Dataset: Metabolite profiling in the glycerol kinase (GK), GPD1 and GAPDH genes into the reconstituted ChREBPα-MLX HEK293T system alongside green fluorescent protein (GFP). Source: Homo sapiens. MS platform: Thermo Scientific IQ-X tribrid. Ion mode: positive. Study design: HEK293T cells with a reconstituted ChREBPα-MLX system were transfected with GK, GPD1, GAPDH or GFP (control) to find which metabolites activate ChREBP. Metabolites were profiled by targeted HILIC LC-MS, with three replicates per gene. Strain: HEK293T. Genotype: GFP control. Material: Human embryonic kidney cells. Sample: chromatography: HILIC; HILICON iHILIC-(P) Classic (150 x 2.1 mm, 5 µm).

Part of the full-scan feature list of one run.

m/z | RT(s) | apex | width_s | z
300.845 | 742 | 4.7e4 | 11 | -
316.819 | 742 | 4.5e4 | 10 | -
274.960 | 743 | 7.6e4 | 10 | -
306.077 | 743 | 3.6e4 | 6 | -
99.092 | 748 | 1.8e5 | 8 | -
147.104 | 751 | 3.8e4 | 19 | -
216.632 | 753 | 4.5e5 | 11 | 2
432.257 | 753 | 4.5e4 | 11 | -
104.107 | 754 | 2.4e5 | 25 | 1
169.095 | 754 | 7.6e4 | 11 | -
191.077 | 754 | 7.3e4 | 13 | -
250.082 | 754 | 6.4e4 | 22 | -
258.111 | 754 | 6.0e4 | 16 | -
131.090 | 756 | 6.5e5 | 13 | 1
129.102 | 756 | 6.0e5 | 14 | 1
99.092 | 756 | 5.2e5 | 13 | 1
207.051 | 756 | 1.0e5 | 14 | -
117.102 | 756 | 9.9e4 | 22 | -
101.107 | 756 | 6.1e4 | 14 | -
210.109 | 756 | 4.7e4 | 17 | -
228.110 | 756 | 4.5e4 | 24 | -
358.201 | 758 | 6.6e5 | 14 | 1
185.069 | 758 | 3.9e5 | 13 | 1
194.085 | 758 | 3.6e5 | 20 | 1
148.110 | 758 | 1.9e5 | 13 | 1
100.076 | 758 | 1.7e5 | 19 | -
147.120 | 758 | 1.6e5 | 14 | -
85.065 | 758 | 1.6e5 | 14 | -
147.108 | 758 | 1.4e5 | 11 | -
174.124 | 758 | 7.8e4 | 16 | -
130.081 | 758 | 7.7e4 | 11 | -
223.025 | 758 | 7.0e4 | 13 | -
82.065 | 758 | 6.9e4 | 14 | -
340.191 | 758 | 5.4e4 | 17 | -
234.077 | 758 | 5.1e4 | 25 | -
315.188 | 758 | 5.0e4 | 11 | -
112.076 | 758 | 4.0e4 | 17 | -
84.084 | 758 | 4.0e4 | 13 | -
273.654 | 759 | 5.8e5 | 11 | 2
147.105 | 759 | 9.3e4 | 17 | -
228.089 | 759 | 6.3e4 | 19 | -
228.113 | 759 | 5.6e4 | 20 | -
546.300 | 759 | 5.3e4 | 11 | -
147.123 | 761 | 6.8e4 | 14 | -
250.051 | 762 | 3.5e5 | 22 | -
188.140 | 762 | 2.8e5 | 13 | 1
266.056 | 762 | 1.7e5 | 22 | 1
147.121 | 762 | 1.3e5 | 14 | -
366.194 | 764 | 9.1e4 | 9 | 2
157.170 | 765 | 1.6e5 | 75 | 1
302.165 | 765 | 4.6e4 | 11 | -
330.676 | 767 | 6.8e4 | 11 | 2
337.900 | 769 | 1.6e5 | 10 | -
175.110 | 773 | 8.1e4 | 10 | -
175.128 | 777 | 1.2e5 | 17 | -
112.087 | 778 | 5.1e5 | 14 | 1
70.065 | 778 | 1.9e5 | 17 | 1
129.114 | 778 | 1.2e5 | 11 | -
120.102 | 778 | 5.3e4 | 151 | -
349.231 | 778 | 4.8e4 | 11 | -
157.109 | 778 | 4.3e4 | 16 | -
176.116 | 780 | 2.4e5 | 16 | -
145.109 | 780 | 1.7e5 | 16 | -
386.208 | 780 | 1.5e5 | 14 | 1
162.113 | 780 | 1.5e5 | 8 | -
213.075 | 780 | 1.3e5 | 13 | 1
175.111 | 780 | 1.3e5 | 16 | -
158.093 | 780 | 9.4e4 | 16 | -
402.212 | 780 | 8.6e4 | 11 | 1
197.101 | 780 | 7.8e4 | 11 | -
174.088 | 780 | 7.7e4 | 16 | -
175.107 | 780 | 5.4e4 | 14 | -
146.093 | 780 | 5.1e4 | 13 | -
173.104 | 780 | 5.0e4 | 14 | -
235.057 | 780 | 3.9e4 | 14 | -
175.126 | 781 | 8.0e4 | 19 | -
146.118 | 794 | 4.6e4 | 6 | -
144.113 | 797 | 7.6e4 | 13 | -
252.164 | 801 | 3.6e5 | 11 | 2
417.866 | 812 | 3.8e4 | 10 | -
74.097 | 823 | 7.1e5 | 8 | -
162.113 | 831 | 1.4e5 | 15 | -
146.118 | 831 | 3.6e4 | 16 | -
104.082 | 834 | 5.4e4 | 29 | -
144.102 | 839 | 3.9e4 | 53 | -
188.176 | 843 | 1.9e5 | 57 | -
152.022 | 860 | 4.6e4 | 92 | -
176.876 | 868 | 8.0e4 | 92 | -
146.165 | 870 | 1.4e5 | 135 | -
162.113 | 870 | 6.7e4 | 10 | -
94.930 | 872 | 7.1e4 | 114 | -
160.902 | 878 | 1.6e5 | 73 | -
200.894 | 878 | 4.3e4 | 15 | -
266.866 | 880 | 4.7e4 | 8 | -
306.859 | 880 | 3.6e4 | 8 | -
140.972 | 885 | 5.3e4 | 13 | -
128.947 | 888 | 9.3e4 | 24 | -
250.082 | 888 | 8.4e4 | 19 | -
226.905 | 889 | 6.4e4 | 17 | -
128.944 | 889 | 4.3e4 | 8 | -
128.964 | 889 | 4.2e4 | 21 | -
234.077 | 891 | 1.1e5 | 19 | -
168.940 | 892 | 8.1e4 | 18 | -
212.033 | 892 | 4.7e4 | 15 | -
332.870 | 892 | 4.6e4 | 15 | -
954.687 | 894 | 1.8e5 | 15 | 1
932.705 | 894 | 1.8e5 | 14 | -
968.777 | 894 | 1.4e5 | 12 | 1
234.904 | 894 | 1.2e5 | 16 | -
234.907 | 894 | 1.1e5 | 18 | -
910.722 | 894 | 1.0e5 | 13 | -
102.974 | 894 | 9.1e4 | 13 | -
870.705 | 894 | 7.7e4 | 12 | -
274.897 | 894 | 7.4e4 | 18 | -
292.877 | 894 | 7.1e4 | 14 | -
895.786 | 894 | 6.9e4 | 9 | -
948.769 | 894 | 6.7e4 | 11 | -
311.220 | 894 | 6.5e4 | 24 | -
769.813 | 894 | 6.3e4 | 11 | -
959.759 | 894 | 5.4e4 | 11 | -
340.859 | 894 | 5.1e4 | 15 | -
886.767 | 894 | 4.3e4 | 11 | -
855.768 | 894 | 4.2e4 | 9 | -
888.743 | 894 | 3.8e4 | 15 | -
842.804 | 894 | 3.8e4 | 12 | -
970.750 | 894 | 3.6e4 | 9 | -
897.759 | 894 | 3.6e4 | 8 | -
346.932 | 894 | 3.6e4 | 17 | -
804.758 | 895 | 3.3e5 | 13 | 1
764.740 | 895 | 3.2e5 | 13 | 1
782.777 | 895 | 3.1e5 | 13 | 1
654.831 | 895 | 3.1e5 | 13 | 1
420.868 | 895 | 2.4e5 | 15 | -
742.758 | 895 | 2.3e5 | 13 | 1
698.768 | 895 | 2.0e5 | 14 | -
78.956 | 895 | 1.7e5 | 7 | -
716.831 | 895 | 1.7e5 | 13 | 1
800.813 | 895 | 1.3e5 | 13 | -
84.911 | 895 | 1.2e5 | 12 | -
844.777 | 895 | 9.6e4 | 12 | -
848.723 | 895 | 9.5e4 | 13 | -
853.795 | 895 | 9.3e4 | 9 | -
864.786 | 895 | 8.6e4 | 11 | -
875.777 | 895 | 7.3e4 | 9 | -
811.804 | 895 | 6.8e4 | 11 | -
833.786 | 895 | 6.5e4 | 11 | -
780.804 | 895 | 6.1e4 | 11 | -
791.795 | 895 | 6.0e4 | 7 | -
937.778 | 895 | 5.7e4 | 11 | -
156.985 | 895 | 5.6e4 | 18 | -
813.778 | 895 | 5.6e4 | 9 | -
86.909 | 895 | 4.6e4 | 12 | -
718.804 | 895 | 4.5e4 | 11 | -
656.804 | 895 | 4.5e4 | 9 | -
667.794 | 895 | 4.4e4 | 7 | -
142.967 | 895 | 4.4e4 | 20 | -
696.822 | 895 | 4.3e4 | 9 | -
462.879 | 895 | 4.3e4 | 14 | -
665.822 | 895 | 4.2e4 | 11 | -
727.822 | 895 | 4.1e4 | 7 | -
749.804 | 895 | 4.1e4 | 12 | -
605.795 | 895 | 4.1e4 | 9 | -
751.777 | 895 | 4.1e4 | 15 | -
866.762 | 895 | 4.0e4 | 9 | -
802.785 | 895 | 3.9e4 | 9 | -
771.786 | 895 | 3.8e4 | 7 | -
280.960 | 895 | 3.6e4 | 15 | -
658.776 | 897 | 7.1e5 | 13 | 1
592.804 | 897 | 7.0e5 | 13 | 1
530.830 | 897 | 6.2e5 | 13 | 1
252.929 | 897 | 5.4e5 | 16 | 1
614.812 | 897 | 5.4e5 | 13 | 1
486.865 | 897 | 5.2e5 | 15 | 1
508.848 | 897 | 4.7e5 | 15 | -
592.830 | 897 | 4.4e5 | 13 | 1
570.848 | 897 | 4.1e5 | 13 | 1
354.896 | 897 | 4.0e5 | 15 | -
720.776 | 897 | 4.0e5 | 13 | 1
698.795 | 897 | 3.7e5 | 13 | 1
464.884 | 897 | 3.5e5 | 15 | 1
676.812 | 897 | 3.5e5 | 13 | 1
212.936 | 897 | 3.0e5 | 16 | -
826.741 | 897 | 2.7e5 | 12 | 1
906.777 | 897 | 2.5e5 | 12 | 1
632.849 | 897 | 2.3e5 | 13 | 1
526.884 | 897 | 2.2e5 | 15 | 1
822.795 | 897 | 2.0e5 | 12 | 1
928.759 | 897 | 1.7e5 | 12 | -
990.759 | 897 | 1.6e5 | 12 | -
884.795 | 897 | 1.5e5 | 13 | -
738.813 | 897 | 1.4e5 | 13 | -
760.795 | 897 | 1.3e5 | 12 | 1
356.914 | 897 | 8.0e4 | 17 | -
976.669 | 897 | 6.8e4 | 15 | -
979.768 | 897 | 6.5e4 | 11 | -
917.768 | 897 | 6.3e4 | 12 | -
694.849 | 897 | 5.4e4 | 12 | -
707.813 | 897 | 5.1e4 | 12 | -
994.706 | 897 | 5.0e4 | 15 | -
358.919 | 897 | 4.5e4 | 17 | -
